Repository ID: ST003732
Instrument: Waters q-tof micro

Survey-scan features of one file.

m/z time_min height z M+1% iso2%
776.654 6.11 5.4e4 1 48 15
603.534 6.17 1.2e4 - - -
577.519 6.18 1.5e4 1 36 -
920.714 6.19 1.6e4 1 60 22
844.681 6.21 9.4e4 1 54 18
870.697 6.21 1.1e5 1 55 19
661.519 6.21 1.8e4 - - -
892.680 6.21 1.4e4 1 50 -
619.528 6.23 2.5e4 1 43 10
645.544 6.23 2.3e4 - - -
896.712 6.23 2.2e4 1 55 18
635.502 6.23 1.8e4 1 34 18
640.589 6.23 1.4e4 1 48 25
841.720 6.26 3.1e4 1 68 21
856.622 6.26 3.0e4 - - -
876.718 6.26 1.3e4 - - -
818.666 6.27 2.2e6 1 49 13
840.647 6.27 1.9e5 1 52 15
818.957 6.27 3.7e4 - - -
819.125 6.27 1.3e4 - - -
857.625 6.27 1.5e4 1 46 15
908.636 6.28 3.0e4 1 53 -
837.685 6.31 9.9e4 1 55 17
905.674 6.31 1.2e4 1 57 18
815.703 6.32 6.8e5 1 51 15
853.660 6.32 1.2e4 - - -
630.620 6.32 1.6e5 1 46 12
648.631 6.32 9.2e4 1 46 12
670.613 6.33 6.2e4 1 45 11
706.685 6.33 2.9e4 1 48 15
828.653 6.33 2.2e4 1 60 16
686.588 6.34 2.4e4 1 47 -
644.597 6.37 2.2e4 1 42 13
604.605 6.37 2.5e4 1 47 9
622.615 6.37 1.3e4 1 46 10
802.634 6.38 1.6e4 1 50 19
834.681 6.42 4.8e4 1 53 18
794.690 6.42 2.0e4 1 54 15
812.699 6.43 4.4e4 1 54 17
850.656 6.43 1.5e4 1 61 27
650.646 6.47 5.1e4 1 48 12
672.628 6.47 3.4e4 1 46 11
817.718 6.47 4.4e4 1 51 14
688.602 6.47 1.7e4 1 46 17
708.699 6.47 1.3e4 1 55 14
830.707 6.53 2.5e4 1 47 14
829.718 6.53 1.6e4 - - -
804.687 6.53 2.3e4 1 49 12
602.553 6.54 1.3e4 1 40 10
872.712 6.61 6.5e4 1 58 17
898.729 6.61 5.1e4 1 56 20
605.549 6.62 1.2e4 1 40 22
922.728 6.64 1.2e4 1 57 -
846.696 6.66 5.6e4 1 53 17
976.776 6.70 1.7e4 1 73 27
843.734 6.72 1.8e4 1 63 20
1002.791 6.77 2.1e4 1 70 24
830.665 6.77 2.4e4 1 52 17
1028.806 6.77 1.9e4 1 71 29
650.646 6.78 6.8e4 1 46 11
632.635 6.78 1.1e5 1 47 11
672.627 6.78 6.7e4 1 47 12
708.698 6.78 3.5e4 1 49 13
688.602 6.78 2.6e4 1 50 19
739.657 6.86 4.7e4 1 57 17
698.629 6.87 1.6e6 1 43 11
703.585 6.87 1.8e5 1 42 12
719.559 6.87 1.3e5 1 45 19
726.660 6.87 1.1e5 1 45 13
467.409 6.87 1.1e5 1 31 7
725.641 6.87 1.8e4 - - -
652.660 6.92 3.4e4 1 41 8
674.643 6.92 1.6e4 1 48 12
882.734 6.92 2.1e4 1 64 24
903.664 6.93 1.4e4 1 71 28
926.759 6.96 3.5e4 1 61 20
978.790 7.00 1.5e4 1 64 24
874.726 7.02 6.8e4 1 56 19
900.742 7.02 5.4e4 1 56 18
1004.804 7.03 2.8e4 1 65 24
1030.821 7.04 2.6e4 1 67 24
785.605 7.05 1.2e4 - - -
738.661 7.07 2.8e4 1 51 -
764.676 7.07 1.7e4 1 57 -
759.590 7.07 1.9e4 1 54 24
743.616 7.07 1.3e4 1 55 15
871.638 7.12 1.5e4 1 61 28
850.708 7.13 1.3e4 1 70 24
855.663 7.13 1.2e4 1 57 19
880.717 7.23 9.8e4 1 66 22
921.743 7.23 5.0e4 1 71 31
901.646 7.23 3.3e4 1 66 33
907.728 7.23 1.8e4 - - -
885.672 7.23 7.6e4 1 63 23
863.690 7.23 4.7e4 1 69 23
197.081 7.23 4.5e4 1 11 2
908.744 7.23 4.3e4 1 57 21
367.337 7.27 4.7e4 1 28 7
928.775 7.30 7.0e4 1 59 19
954.790 7.30 6.6e4 1 62 22
832.698 7.30 1.7e5 1 64 22
854.680 7.30 2.7e4 1 64 22
980.806 7.30 2.7e4 1 63 22
870.654 7.30 1.5e4 1 75 28
894.620 7.30 1.2e4 1 63 63
1006.822 7.31 2.5e4 1 65 25
1032.838 7.33 1.7e4 1 74 29
902.761 7.35 3.7e4 1 55 19
792.710 7.39 2.2e4 1 64 -
771.649 7.39 1.8e4 1 54 11
766.694 7.40 4.2e4 1 54 21
787.623 7.40 1.7e4 1 54 -
740.678 7.42 1.8e4 1 49 14
818.725 7.44 1.2e4 1 61 -
942.791 7.45 1.5e4 1 63 32
575.505 7.46 2.5e4 1 35 11
920.772 7.48 1.8e4 1 76 -
844.741 7.48 1.2e4 1 63 -
894.757 7.49 2.0e4 1 71 -
946.788 7.52 1.5e4 1 77 -
1008.837 7.58 1.5e4 1 71 30
982.821 7.58 4.4e4 1 68 27
846.716 7.58 1.4e4 1 69 -
956.806 7.59 5.3e4 1 64 22
896.772 7.59 2.2e4 1 66 -
870.756 7.62 1.4e4 - - -
1156.083 7.62 3.8e4 1 42 -
1139.058 7.62 2.0e4 1 43 -
591.512 7.62 2.5e4 - - -
149.133 7.62 2.1e4 1 12 -
259.242 7.62 1.6e4 1 21 -
287.274 7.62 1.4e4 1 24 4
937.873 7.62 1.3e4 1 75 30
369.353 7.63 1.2e6 1 27 4
1160.036 7.63 6.7e4 1 89 37
161.133 7.63 4.7e4 1 14 -
147.117 7.63 2.6e4 1 14 -
243.211 7.63 2.5e4 1 21 -
203.180 7.63 1.6e4 1 18 -
257.227 7.63 1.6e4 1 22 -
215.180 7.63 1.2e4 1 17 -
586.557 7.63 6.1e4 1 43 10
1155.080 7.63 4.4e4 - - -
135.117 7.63 2.4e4 1 13 -
1138.052 7.63 2.3e4 - - -
175.149 7.63 2.1e4 1 15 -
189.164 7.63 1.5e4 1 15 -
233.227 7.63 1.5e4 - - -
714.618 7.65 2.2e4 1 53 16
820.740 7.70 7.8e4 1 60 25
794.725 7.71 8.5e4 1 55 19
799.680 7.71 2.1e4 1 52 17
768.709 7.72 3.5e4 1 51 15
846.756 7.73 7.6e4 1 64 28
851.712 7.73 2.3e4 1 60 21
974.819 7.74 1.8e4 1 80 -
825.696 7.74 2.0e4 1 56 21
948.803 7.76 4.7e4 1 70 -
877.728 7.76 2.0e4 1 58 -
953.760 7.76 1.5e4 1 70 -
872.772 7.76 5.7e4 1 67 29
922.787 7.78 7.0e4 1 67 -
927.744 7.78 2.3e4 1 64 -
943.718 7.78 1.3e4 1 63 -
896.771 7.79 2.7e4 1 60 -
716.636 7.81 2.3e4 1 59 18
369.352 7.82 8.3e4 1 31 5
690.619 7.82 1.2e4 1 47 18
834.755 7.84 1.5e4 1 75 -
808.740 7.85 1.3e4 1 54 22
955.774 7.86 1.4e4 - - -
950.819 7.86 4.3e4 - - -
860.772 7.87 1.5e4 1 62 -
1010.853 7.87 6.0e4 1 69 25
951.821 7.87 3.2e4 - - -
984.837 7.88 1.1e5 1 63 21
965.829 7.88 1.9e4 1 65 23
924.802 7.88 1.1e5 1 67 -
929.758 7.88 3.2e4 1 67 24
945.732 7.88 2.6e4 1 67 28
977.835 7.90 1.4e4 - - -
898.786 7.91 1.1e5 1 64 -
903.742 7.91 3.4e4 1 62 -
939.813 7.91 2.1e4 1 67 -
919.716 7.91 2.6e4 1 61 -
873.773 7.92 2.7e4 - - -
877.726 7.92 1.3e4 - - -
976.832 7.96 1.7e4 - - -
889.797 7.97 2.9e4 1 62 21
869.699 7.97 2.4e4 1 64 29
853.725 7.98 6.3e4 1 58 20
877.799 7.98 2.1e4 1 31 -
848.769 7.98 3.2e5 1 59 22
822.753 7.99 2.5e5 1 57 18
827.709 7.99 4.5e4 1 58 17
843.684 8.00 1.8e4 1 57 25
874.785 8.00 2.7e5 1 61 25
879.741 8.00 4.8e4 1 63 24
902.810 8.00 4.2e4 - - -
915.812 8.00 2.5e4 1 64 -
